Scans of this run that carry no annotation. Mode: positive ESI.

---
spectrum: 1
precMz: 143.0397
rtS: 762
m_z: [79.018, 88.023, 120.024, 56.965, 70.013, 114.115, 61.008, 97.008, 78.997, 100.112]
rel_int: [999, 348, 326, 308, 300, 116, 81, 81, 66, 39]

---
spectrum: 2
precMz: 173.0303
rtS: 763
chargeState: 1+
m_z: [150.014, 122.019, 99.003, 132.004, 97.008, 80.993, 104.009, 173.030, 126.998]
rel_int: [999, 739, 315, 210, 71, 61, 47, 33, 33]

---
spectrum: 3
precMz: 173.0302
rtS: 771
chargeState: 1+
m_z: [150.014, 122.019, 99.003, 132.004, 80.993, 104.009, 60.987, 78.996]
rel_int: [999, 693, 291, 280, 73, 72, 37, 31]

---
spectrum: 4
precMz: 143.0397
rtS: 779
m_z: [79.018, 88.023, 70.013, 56.965, 120.024, 114.115, 97.008, 61.007, 78.997, 85.076, 100.112, 60.958]
rel_int: [999, 373, 313, 311, 267, 141, 125, 66, 40, 37, 34, 34]

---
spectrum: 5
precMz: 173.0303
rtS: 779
m_z: [150.014, 122.019, 99.003, 132.004, 97.008, 104.009, 80.993, 173.030, 100.112]
rel_int: [999, 785, 298, 216, 68, 57, 49, 39, 32]

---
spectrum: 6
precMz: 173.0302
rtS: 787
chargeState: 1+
m_z: [150.014, 122.019, 99.003, 132.004, 97.008, 104.009, 80.993, 173.030, 100.112]
rel_int: [999, 814, 307, 228, 86, 67, 59, 37, 31]

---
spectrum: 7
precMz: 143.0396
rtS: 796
m_z: [79.018, 88.023, 56.965, 70.013, 120.024, 114.115, 97.008, 61.007, 100.112, 85.076]
rel_int: [999, 361, 307, 282, 200, 127, 117, 38, 35, 33]

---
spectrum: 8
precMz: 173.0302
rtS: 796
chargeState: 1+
m_z: [150.014, 122.019, 132.004, 99.003, 104.009, 80.993, 126.998, 78.997]
rel_int: [999, 856, 265, 252, 202, 120, 39, 37]

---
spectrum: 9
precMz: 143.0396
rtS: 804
m_z: [79.018, 88.023, 56.965, 70.013, 120.024, 114.115, 97.008, 61.007, 78.997, 100.112, 85.076]
rel_int: [999, 432, 359, 268, 252, 157, 113, 45, 44, 37, 34]

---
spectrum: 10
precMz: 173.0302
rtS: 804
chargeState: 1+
m_z: [150.014, 122.019, 99.003, 132.004, 97.008, 80.993, 173.030, 104.008]
rel_int: [999, 775, 339, 179, 80, 48, 47, 42]

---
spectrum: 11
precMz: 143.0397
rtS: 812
m_z: [79.018, 88.023, 56.965, 70.013, 120.024, 114.115, 97.008, 61.008, 78.997, 85.076]
rel_int: [999, 418, 297, 242, 206, 118, 118, 49, 43, 37]

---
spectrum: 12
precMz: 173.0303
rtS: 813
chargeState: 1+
m_z: [150.014, 122.019, 99.003, 132.004, 97.008, 104.009, 80.993, 173.031, 78.997]
rel_int: [999, 811, 301, 214, 70, 64, 46, 37, 36]

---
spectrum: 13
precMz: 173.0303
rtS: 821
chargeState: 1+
m_z: [150.014, 122.019, 99.003, 132.004, 104.009, 80.993, 78.997]
rel_int: [999, 821, 248, 247, 93, 81, 37]

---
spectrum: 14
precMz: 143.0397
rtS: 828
m_z: [79.018, 88.023, 56.965, 70.013, 120.024, 114.115, 97.008, 61.007, 78.997, 100.112]
rel_int: [999, 422, 335, 260, 227, 117, 101, 40, 39, 35]

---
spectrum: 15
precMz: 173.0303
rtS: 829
m_z: [150.014, 122.019, 132.004, 99.003, 104.009, 80.993]
rel_int: [999, 686, 236, 220, 129, 111]

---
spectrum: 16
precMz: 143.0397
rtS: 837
m_z: [79.018, 88.023, 56.965, 70.013, 120.024, 114.115, 97.008, 61.007, 85.076, 78.997]
rel_int: [999, 358, 332, 288, 209, 111, 103, 52, 35, 33]

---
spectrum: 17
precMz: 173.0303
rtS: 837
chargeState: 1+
m_z: [150.014, 122.019, 99.003, 132.004, 97.008, 104.009, 80.993, 126.998, 173.030]
rel_int: [999, 832, 285, 230, 79, 56, 43, 41, 34]

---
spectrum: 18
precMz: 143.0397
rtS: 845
m_z: [79.018, 88.023, 56.965, 70.013, 120.024, 114.115, 97.008, 61.007, 85.076]
rel_int: [999, 421, 283, 270, 203, 110, 93, 55, 32]

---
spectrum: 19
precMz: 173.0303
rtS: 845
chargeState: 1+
m_z: [150.015, 122.019, 132.004, 99.003, 104.009]
rel_int: [999, 707, 233, 204, 129]

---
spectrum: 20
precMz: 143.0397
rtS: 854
m_z: [79.018, 88.023, 56.965, 70.013, 120.024, 114.115, 97.008, 61.007, 85.076]
rel_int: [999, 379, 315, 265, 176, 95, 77, 49, 34]

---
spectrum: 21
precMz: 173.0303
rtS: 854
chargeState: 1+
m_z: [150.014, 122.019, 99.003, 132.004, 104.009, 80.993]
rel_int: [999, 662, 203, 190, 127, 101]

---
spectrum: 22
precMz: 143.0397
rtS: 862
m_z: [79.018, 88.023, 56.965, 70.013, 120.024, 114.115, 97.008, 61.007, 85.076]
rel_int: [999, 390, 309, 264, 197, 105, 89, 41, 32]

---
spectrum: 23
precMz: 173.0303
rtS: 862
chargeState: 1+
m_z: [150.015, 122.019, 99.004, 132.004, 104.009, 80.993, 78.998]
rel_int: [999, 796, 267, 246, 126, 64, 30]

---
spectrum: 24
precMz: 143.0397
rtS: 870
m_z: [79.018, 88.023, 56.965, 70.013, 120.024, 114.115, 97.008, 61.007]
rel_int: [999, 376, 315, 290, 172, 100, 83, 52]

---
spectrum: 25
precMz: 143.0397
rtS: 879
m_z: [79.018, 88.023, 56.965, 70.013, 120.024, 114.115, 97.008, 61.007, 85.076, 100.112]
rel_int: [999, 372, 303, 293, 177, 109, 84, 54, 32, 31]

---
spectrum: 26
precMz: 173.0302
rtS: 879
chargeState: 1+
m_z: [150.014, 122.019, 99.003, 132.004, 104.009, 80.993]
rel_int: [999, 749, 282, 203, 117, 42]

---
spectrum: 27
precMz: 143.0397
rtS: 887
m_z: [79.018, 56.965, 88.023, 70.013, 120.024, 114.115, 85.076, 97.008]
rel_int: [999, 312, 307, 265, 165, 101, 40, 37]

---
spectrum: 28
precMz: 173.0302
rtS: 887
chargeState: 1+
m_z: [150.014, 122.019, 99.003, 132.004, 97.008, 80.993, 104.009, 173.030]
rel_int: [999, 755, 307, 204, 68, 56, 53, 44]

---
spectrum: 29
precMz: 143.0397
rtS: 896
m_z: [79.018, 88.023, 70.013, 56.965, 120.024, 114.115, 97.008, 61.008]
rel_int: [999, 418, 369, 352, 170, 103, 47, 38]

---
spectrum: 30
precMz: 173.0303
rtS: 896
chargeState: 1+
m_z: [150.014, 122.019, 99.003, 132.004, 97.008, 173.031, 104.009, 80.993, 126.998, 100.112]
rel_int: [999, 780, 341, 226, 75, 66, 53, 44, 34, 32]

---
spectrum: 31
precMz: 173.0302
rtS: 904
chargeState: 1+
m_z: [150.014, 122.019, 99.003, 132.004, 97.008, 80.993, 104.009, 173.030, 126.999]
rel_int: [999, 766, 337, 172, 73, 55, 54, 41, 30]

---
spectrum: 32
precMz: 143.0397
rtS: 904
m_z: [79.018, 88.023, 56.965, 70.013, 114.115, 120.024, 61.008]
rel_int: [999, 404, 358, 340, 129, 128, 51]

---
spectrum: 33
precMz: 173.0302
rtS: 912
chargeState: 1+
m_z: [150.014, 122.019, 99.003, 132.004, 173.030, 97.008, 80.993, 104.009, 100.112]
rel_int: [999, 803, 331, 204, 70, 63, 55, 48, 38]

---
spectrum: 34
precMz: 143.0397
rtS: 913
m_z: [79.018, 88.023, 56.965, 70.013, 120.024, 114.115, 61.007, 85.076]
rel_int: [999, 460, 412, 369, 123, 123, 76, 44]

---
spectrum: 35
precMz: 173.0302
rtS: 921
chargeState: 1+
m_z: [150.014, 122.019, 99.003, 132.004, 173.030, 97.008, 104.009, 80.993, 100.112]
rel_int: [999, 773, 291, 226, 74, 67, 52, 45, 31]

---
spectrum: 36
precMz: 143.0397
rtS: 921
m_z: [79.018, 56.965, 88.023, 70.013, 114.115, 120.024]
rel_int: [999, 380, 375, 276, 117, 86]

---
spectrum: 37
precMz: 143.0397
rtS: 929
m_z: [79.018, 70.013, 88.023, 56.965, 114.115, 120.024, 61.007]
rel_int: [999, 334, 302, 281, 70, 60, 52]

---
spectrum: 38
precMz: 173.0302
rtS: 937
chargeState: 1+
m_z: [150.014, 122.019, 99.003, 132.004, 80.993, 104.009, 100.112, 97.009, 92.860, 68.971]
rel_int: [999, 712, 241, 205, 73, 70, 50, 36, 33, 31]

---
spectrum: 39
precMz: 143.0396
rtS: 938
m_z: [79.018, 70.013, 56.965, 88.023, 114.115, 61.007, 120.024]
rel_int: [999, 310, 303, 255, 62, 50, 41]

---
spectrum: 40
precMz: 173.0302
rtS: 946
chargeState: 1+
m_z: [150.014, 122.019, 99.003, 132.004, 173.031, 104.009, 97.008, 100.112, 80.993, 145.035, 128.144, 126.998]
rel_int: [999, 811, 332, 219, 77, 76, 76, 64, 48, 35, 34, 32]

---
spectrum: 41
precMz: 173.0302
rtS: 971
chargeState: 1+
m_z: [150.014, 122.019, 99.003, 132.004, 97.008, 173.030, 100.112, 80.993, 104.009, 141.070]
rel_int: [999, 717, 305, 217, 93, 90, 78, 50, 45, 42]

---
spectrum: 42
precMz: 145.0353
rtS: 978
m_z: [122.019, 97.008, 78.997, 121.966, 81.014, 60.987, 100.112, 104.009, 62.929, 145.036]
rel_int: [999, 130, 107, 97, 74, 64, 58, 37, 34, 30]

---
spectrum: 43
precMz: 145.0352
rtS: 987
m_z: [122.019, 121.966, 97.008, 81.015, 100.112, 78.997, 60.987, 104.009, 62.929]
rel_int: [999, 138, 111, 89, 73, 63, 42, 36, 30]

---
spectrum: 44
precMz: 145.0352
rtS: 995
m_z: [122.019, 121.966, 97.008, 62.929, 81.014, 100.112, 145.035, 99.004, 90.020, 104.008, 78.997, 60.958, 72.009]
rel_int: [999, 250, 191, 127, 111, 105, 99, 64, 54, 42, 41, 40, 36]

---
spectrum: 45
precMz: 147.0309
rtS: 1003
m_z: [124.015, 142.026, 147.031, 97.008, 123.965, 99.003, 78.997, 64.928, 122.020]
rel_int: [999, 169, 112, 90, 57, 54, 40, 33, 30]

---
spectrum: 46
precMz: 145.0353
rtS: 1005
m_z: [122.019, 121.966, 62.929, 100.112, 81.014, 78.997, 99.003, 97.008]
rel_int: [999, 541, 216, 181, 83, 82, 79, 66]

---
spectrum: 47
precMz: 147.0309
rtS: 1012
m_z: [124.015, 142.026, 147.031, 123.965, 97.008, 64.927, 99.003, 106.004]
rel_int: [999, 198, 137, 124, 98, 57, 48, 31]

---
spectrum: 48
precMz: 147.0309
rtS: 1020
m_z: [124.015, 123.965, 142.026, 147.031, 97.008, 64.928, 99.004, 122.019, 119.086, 106.005]
rel_int: [999, 204, 197, 123, 100, 92, 44, 41, 40, 32]

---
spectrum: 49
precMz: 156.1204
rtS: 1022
m_z: [105.073, 77.042, 133.104, 93.037, 128.089, 59.031, 87.062, 81.000, 156.120, 62.990]
rel_int: [999, 406, 297, 141, 98, 66, 56, 43, 41, 35]

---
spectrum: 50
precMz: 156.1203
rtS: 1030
m_z: [105.073, 77.042, 133.105, 59.032, 87.063, 93.037, 75.026, 128.090, 114.094, 77.946]
rel_int: [999, 413, 284, 132, 129, 60, 56, 37, 32, 31]

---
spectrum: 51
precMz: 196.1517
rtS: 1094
m_z: [91.058, 173.136, 61.011, 81.070, 79.021, 196.152, 105.073, 107.053, 62.990, 73.047, 114.074, 93.037, 81.000, 95.016, 75.026, 145.104, 155.125]
rel_int: [999, 639, 204, 189, 178, 178, 111, 108, 107, 96, 85, 53, 49, 37, 34, 34, 33]

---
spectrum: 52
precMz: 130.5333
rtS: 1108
m_z: [87.004, 113.964, 77.999, 96.009, 72.937, 68.993]
rel_int: [999, 337, 270, 68, 41, 31]

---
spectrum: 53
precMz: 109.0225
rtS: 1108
m_z: [86.007, 77.001, 95.012, 67.054, 70.942]
rel_int: [999, 208, 69, 48, 46]

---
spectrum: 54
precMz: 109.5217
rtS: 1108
m_z: [87.004, 77.999, 74.998, 96.009, 72.937, 71.940, 68.994, 84.003, 86.006]
rel_int: [999, 308, 149, 119, 49, 40, 39, 36, 33]

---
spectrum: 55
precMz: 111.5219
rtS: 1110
m_z: [88.004, 89.002, 97.010, 100.011, 60.896, 98.007]
rel_int: [999, 999, 457, 324, 303, 285]

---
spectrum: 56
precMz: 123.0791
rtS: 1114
m_z: [82.053, 123.081, 81.070, 75.963, 61.009]
rel_int: [999, 412, 70, 59, 50]

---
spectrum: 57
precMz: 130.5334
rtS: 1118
m_z: [87.004, 113.964, 77.999, 96.010]
rel_int: [999, 307, 221, 65]

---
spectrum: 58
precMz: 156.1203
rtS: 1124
m_z: [105.073, 133.105, 77.042, 59.032, 93.037, 75.026, 128.089]
rel_int: [999, 325, 251, 118, 105, 39, 36]

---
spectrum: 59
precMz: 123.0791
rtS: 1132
m_z: [82.053, 123.080, 81.070]
rel_int: [999, 235, 34]

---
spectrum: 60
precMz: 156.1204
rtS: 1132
m_z: [105.073, 77.042, 133.105, 93.037, 128.089, 59.032, 87.062, 75.026, 115.094, 62.990, 156.121, 81.000, 100.058]
rel_int: [999, 481, 271, 144, 103, 83, 57, 57, 51, 49, 44, 41, 34]

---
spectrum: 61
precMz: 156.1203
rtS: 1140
m_z: [105.073, 77.042, 133.104, 59.031, 87.063, 93.037, 62.990, 128.089]
rel_int: [999, 320, 270, 119, 95, 40, 38, 35]

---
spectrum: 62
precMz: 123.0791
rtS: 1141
m_z: [82.053, 123.080, 81.070, 115.866, 67.925, 67.896, 79.920]
rel_int: [999, 482, 202, 117, 100, 97, 85]

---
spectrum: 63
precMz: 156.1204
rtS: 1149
m_z: [105.073, 77.042, 133.104, 93.037, 128.089, 59.031, 87.063, 62.990, 81.000, 115.094, 75.026, 156.121, 98.048, 100.058]
rel_int: [999, 384, 252, 121, 117, 65, 65, 60, 54, 45, 40, 37, 37, 35]

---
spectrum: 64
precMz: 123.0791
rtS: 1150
m_z: [82.053, 123.080]
rel_int: [999, 147]

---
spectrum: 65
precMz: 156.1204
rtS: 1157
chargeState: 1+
m_z: [105.073, 77.042, 133.105, 59.031, 75.026, 87.063, 93.037]
rel_int: [999, 388, 257, 180, 56, 55, 55]

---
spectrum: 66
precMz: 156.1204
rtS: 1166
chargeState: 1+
m_z: [105.073, 77.042, 133.105, 93.037, 128.089, 59.032, 87.062, 98.048, 115.094, 81.000, 62.990, 156.121, 75.026, 100.058, 139.074]
rel_int: [999, 379, 263, 135, 116, 71, 62, 50, 49, 46, 46, 41, 36, 32, 31]

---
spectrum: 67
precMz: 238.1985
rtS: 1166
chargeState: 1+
m_z: [133.105, 215.183, 59.032, 73.047, 91.057, 77.042, 238.198, 75.026, 115.094, 211.218, 229.062, 85.894, 145.130]
rel_int: [999, 401, 346, 281, 215, 91, 88, 88, 87, 68, 62, 61, 56]

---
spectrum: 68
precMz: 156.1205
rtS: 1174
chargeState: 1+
m_z: [105.073, 133.105, 77.042, 59.032, 87.063, 75.026, 93.036, 98.048]
rel_int: [999, 319, 305, 144, 69, 47, 35, 31]

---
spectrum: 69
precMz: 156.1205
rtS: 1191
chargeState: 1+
m_z: [105.073, 77.042, 133.104, 128.089, 93.037, 59.031, 87.062, 98.048, 81.000, 139.074, 156.120, 115.094, 62.990]
rel_int: [999, 333, 263, 122, 90, 66, 56, 48, 42, 41, 37, 34, 34]

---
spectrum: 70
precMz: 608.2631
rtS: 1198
m_z: [608.263, 549.252, 548.246, 503.246, 488.220, 447.212, 508.271, 144.144, 138.005, 115.043]
rel_int: [999, 353, 187, 49, 33, 32, 31, 27, 26, 24]

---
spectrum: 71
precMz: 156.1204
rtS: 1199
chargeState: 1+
m_z: [105.073, 77.042, 133.105, 87.063, 59.032, 75.026, 98.048, 93.037, 128.090, 62.990]
rel_int: [999, 363, 274, 138, 137, 65, 63, 62, 37, 32]

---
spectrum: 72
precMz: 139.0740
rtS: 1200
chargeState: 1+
m_z: [98.048, 139.075, 57.021, 98.072, 122.071, 67.048]
rel_int: [999, 123, 93, 67, 66, 53]

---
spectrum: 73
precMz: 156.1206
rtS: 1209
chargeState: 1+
m_z: [105.073, 133.104, 77.042, 59.032, 93.037, 87.063, 62.990, 139.075, 128.012, 115.094]
rel_int: [999, 347, 301, 148, 46, 42, 37, 34, 33, 33]

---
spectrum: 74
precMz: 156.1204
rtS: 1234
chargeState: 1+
m_z: [105.073, 77.042, 133.104, 139.074, 98.048, 59.032, 75.026, 93.037, 87.063, 110.072, 115.094, 152.936, 70.066, 120.849, 81.088]
rel_int: [999, 387, 247, 203, 178, 159, 70, 57, 57, 47, 44, 36, 36, 35, 34]

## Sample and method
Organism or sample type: Camellia sinensis
Acquired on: Thermo Q-Exactive Focus
Preparation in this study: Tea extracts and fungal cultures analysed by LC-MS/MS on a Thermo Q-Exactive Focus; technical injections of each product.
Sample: factory: Yunnan Menghai Tea Factory; time: 3 years storage; treatment: Pu-erh tea; material: dark tea leaves
Data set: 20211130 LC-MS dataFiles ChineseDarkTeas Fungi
